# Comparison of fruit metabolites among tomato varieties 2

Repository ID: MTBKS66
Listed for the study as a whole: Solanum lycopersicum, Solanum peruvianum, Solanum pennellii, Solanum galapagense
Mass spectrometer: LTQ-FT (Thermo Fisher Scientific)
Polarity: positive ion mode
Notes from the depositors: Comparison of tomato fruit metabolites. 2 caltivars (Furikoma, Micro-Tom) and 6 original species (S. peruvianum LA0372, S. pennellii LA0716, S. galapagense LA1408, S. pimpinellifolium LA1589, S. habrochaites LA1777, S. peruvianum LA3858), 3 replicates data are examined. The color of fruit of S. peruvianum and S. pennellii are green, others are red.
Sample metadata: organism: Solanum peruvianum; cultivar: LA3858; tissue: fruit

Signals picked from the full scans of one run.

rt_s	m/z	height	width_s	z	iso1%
1902	235.180	3.8e5	26	1	16
1908	235.181	3.8e5	9	-	-
1927	235.181	3.9e5	9	1	15
1927	380.032	1.4e5	256	-	-
1932	235.180	4.2e5	42	1	14
1944	377.041	7.0e4	373	-	-
1973	235.181	3.9e5	10	1	19
1977	235.180	4.8e5	39	1	15
1979	228.196	7.1e4	15	-	-
1988	235.181	4.0e5	8	-	-
2013	235.181	3.9e5	10	1	15
2017	235.180	4.7e5	29	1	13
2017	380.032	1.4e5	66	-	-
2017	377.041	8.0e4	22	-	-
2023	266.233	1.1e5	16	-	-
2031	235.180	4.3e5	32	1	1
2031	380.032	1.4e5	60	-	-
2033	376.039	4.6e5	12	-	-
2033	609.270	7.6e4	26	-	-
2039	235.181	4.0e5	9	-	-
2039	249.206	1.8e5	7	-	-
2044	266.232	4.8e5	11	1	14
2046	387.180	1.1e5	10	1	17
2046	271.188	7.9e4	19	1	15
2048	249.206	4.0e5	14	1	13
2050	294.264	6.8e4	14	-	-
2053	235.181	3.7e5	9	-	-
2055	249.206	3.0e5	9	-	-
2060	235.180	4.1e5	22	-	-
2065	266.232	1.3e5	13	-	-
2067	253.082	1.7e5	7	-	-
2068	253.085	4.2e6	12	1	12
2068	254.089	6.5e5	8	1	7
2068	505.164	4.7e5	10	1	28
2077	253.086	9.0e5	7	-	-
2077	235.180	4.4e5	5	-	-
2082	380.032	1.5e5	33	-	-
2083	476.277	6.9e4	10	-	-
2092	811.418	1.0e5	1437	-	-
2100	379.038	7.5e4	74	-	-
2108	377.041	7.8e4	69	-	-
2109	235.180	5.1e5	32	-	-
2109	380.032	1.4e5	25	-	-
2115	235.181	4.7e5	8	-	-
2129	235.181	4.3e5	12	1	15
2135	235.180	4.9e5	24	1	14
2139	235.181	4.7e5	8	1	15
2153	235.181	4.5e5	10	-	-
2157	378.035	5.4e5	908	1	14
2157	235.180	5.3e5	31	1	14
2157	518.324	1.2e5	12	1	26
2159	376.038	5.4e5	246	-	-
2159	810.415	2.5e5	1464	2	89
2174	327.008	1.3e5	14	1	9
2174	377.041	7.8e4	64	-	-
2176	235.180	5.3e5	35	-	-
2181	235.181	4.8e5	18	1	14
2198	518.324	6.9e4	12	1	28
2208	377.041	7.8e4	43	1	32
2216	235.181	4.7e5	12	-	-
2220	235.180	5.2e5	31	-	-
2227	478.293	2.7e5	11	1	20
2229	235.180	5.2e5	23	1	14
2239	380.033	1.4e5	14	-	-
2241	376.039	5.0e5	8	1	15
2245	379.039	7.6e4	61	1	9
2266	235.181	4.9e5	13	-	-
2268	478.293	1.6e5	11	1	19
2276	379.039	7.4e4	31	-	-
2278	235.180	5.4e5	36	1	14
2278	377.042	7.4e4	19	-	-
2281	415.212	2.7e5	11	1	23
2281	432.238	1.3e5	13	1	23
2281	1023.487	8.5e4	13	1	59
2281	790.244	7.1e4	13	1	38
2283	235.181	4.7e5	7	-	-
2303	376.039	5.1e5	18	1	16
2305	378.035	5.7e5	122	1	12
2305	236.184	7.7e4	45	-	-
2313	376.038	5.7e5	50	-	-
2323	235.181	5.2e5	7	-	-
2328	378.036	5.2e5	8	1	15
2328	520.340	4.6e5	12	1	26
2329	235.180	5.7e5	43	-	-
2336	376.038	5.7e5	24	1	14
2336	379.039	8.5e4	24	-	-
2340	235.181	5.8e5	27	-	-
2346	236.184	7.9e4	108	-	-
2367	377.042	7.3e4	19	-	-
2369	379.039	7.5e4	25	-	-
2380	520.340	3.0e5	14	1	28
2387	376.038	5.7e5	53	1	14
2396	454.293	1.9e5	13	1	22
2398	235.181	5.4e5	9	-	-
2400	311.221	7.7e4	7	-	-
2403	379.039	7.6e4	19	-	-
2415	376.038	5.7e5	39	1	13
2426	235.181	5.9e5	69	-	-
2426	377.042	8.1e4	14	-	-
2438	235.181	5.9e5	20	-	-
2440	377.042	8.1e4	22	-	-
2446	379.039	8.0e4	46	-	-
2455	376.038	5.6e5	51	1	14
2457	235.181	5.8e5	9	1	1
2463	540.613	1.2e5	545	-	-
2477	378.036	5.3e5	7	1	15
2479	235.181	5.2e5	9	-	-
2484	235.181	6.1e5	83	1	13
2491	758.570	5.9e5	520	1	47
2491	378.035	5.6e5	48	-	-
2491	540.947	1.0e5	565	-	-
2493	377.042	7.9e4	35	-	-
2495	236.184	7.4e4	7	1	9
2500	378.036	5.3e5	9	-	-
2502	236.184	8.2e4	12	1	8
2514	376.038	5.8e5	59	1	13
2516	235.181	5.7e5	14	1	13
2525	377.042	8.1e4	24	-	-
2527	236.184	8.3e4	24	-	-
2534	377.042	8.0e4	18	-	-
2536	378.035	5.7e5	33	-	-
2542	235.181	6.1e5	18	-	-
2545	378.036	5.3e5	7	-	-
2556	380.033	1.3e5	13	-	-
2558	235.181	6.2e5	18	-	-
2572	378.035	5.6e5	15	-	-
2572	236.184	7.4e4	10	-	-
2573	377.042	8.3e4	190	-	-
2577	496.341	2.1e5	18	1	23
2578	235.181	5.5e5	8	-	-
2598	236.184	8.5e4	22	-	-
2613	937.595	9.7e4	39	1	53
2615	613.486	1.4e5	40	1	38
2618	295.227	9.6e4	10	1	19
2622	775.540	1.3e5	42	-	-
2632	782.589	6.9e4	12	-	-
2644	784.579	2.0e5	186	1	15
2644	783.555	7.1e4	174	-	-
2649	782.570	1.7e6	212	1	46
2673	610.289	1.4e5	12	-	-
2697	235.181	6.4e5	188	1	15
2697	782.587	7.4e4	48	-	-
2723	236.184	8.5e4	15	-	-
2728	236.184	8.7e4	26	-	-
2749	235.181	6.4e5	7	1	14
2757	235.181	6.3e5	7	-	-
2771	236.185	7.7e4	9	1	9
2778	236.184	9.0e4	5	-	-
2792	377.042	9.1e4	114	-	-
2792	236.184	9.0e4	29	-	-
2794	380.034	1.5e5	7	1	18
2794	379.039	8.2e4	279	-	-
2806	236.184	8.7e4	14	-	-
2811	367.285	1.1e5	9	1	21
2814	235.181	6.8e5	68	-	-
2835	427.394	7.9e4	26	-	-
2837	236.184	9.4e4	40	-	-
2853	456.384	1.5e5	24	1	30
2855	236.184	9.2e4	13	-	-
2871	376.039	6.4e5	377	-	-
2873	378.036	6.4e5	338	-	-
2878	427.394	1.5e5	85	1	25
2883	377.042	9.3e4	32	-	-
2886	235.181	7.0e5	7	1	14
2886	379.039	8.6e4	77	-	-
2891	378.036	5.9e5	15	-	-
2898	380.033	1.8e5	617	-	-
2913	235.181	6.1e5	9	1	16
2924	377.042	8.7e4	17	-	-
2925	378.035	5.8e5	7	-	-
2925	1139.659	7.7e4	611	1	75
2929	235.179	7.9e4	149	-	-
2943	236.184	9.8e4	44	-	-
2943	377.042	8.0e4	30	-	-
2948	379.039	8.6e4	82	-	-
2963	380.034	1.5e5	16	1	18
2993	236.184	9.0e4	9	-	-
3011	391.285	9.6e4	25	-	-
3013	235.181	7.4e5	149	1	12
3013	378.035	6.0e5	103	-	-
3022	379.039	8.3e4	97	-	-
3024	377.042	9.0e4	122	-	-
3026	235.181	7.0e5	7	-	-
3031	236.184	9.1e4	17	-	-
3039	378.035	5.9e5	20	-	-
3044	236.184	8.8e4	5	-	-
3057	378.035	5.7e5	49	-	-
3074	236.184	9.3e4	45	-	-
3081	378.036	5.2e5	8	-	-
3091	236.184	1.0e5	38	-	-
3101	377.042	7.7e4	35	-	-
3118	235.181	6.5e5	7	-	-
3125	758.571	8.6e5	166	1	45
3138	235.181	8.0e5	75	1	14
3138	379.039	1.1e5	167	1	8
3143	380.033	2.3e5	39	1	19
3145	609.282	1.1e6	60	1	31
3145	376.038	7.9e5	257	1	15
3145	609.270	1.6e5	64	-	-
3149	380.034	2.4e5	7	-	-
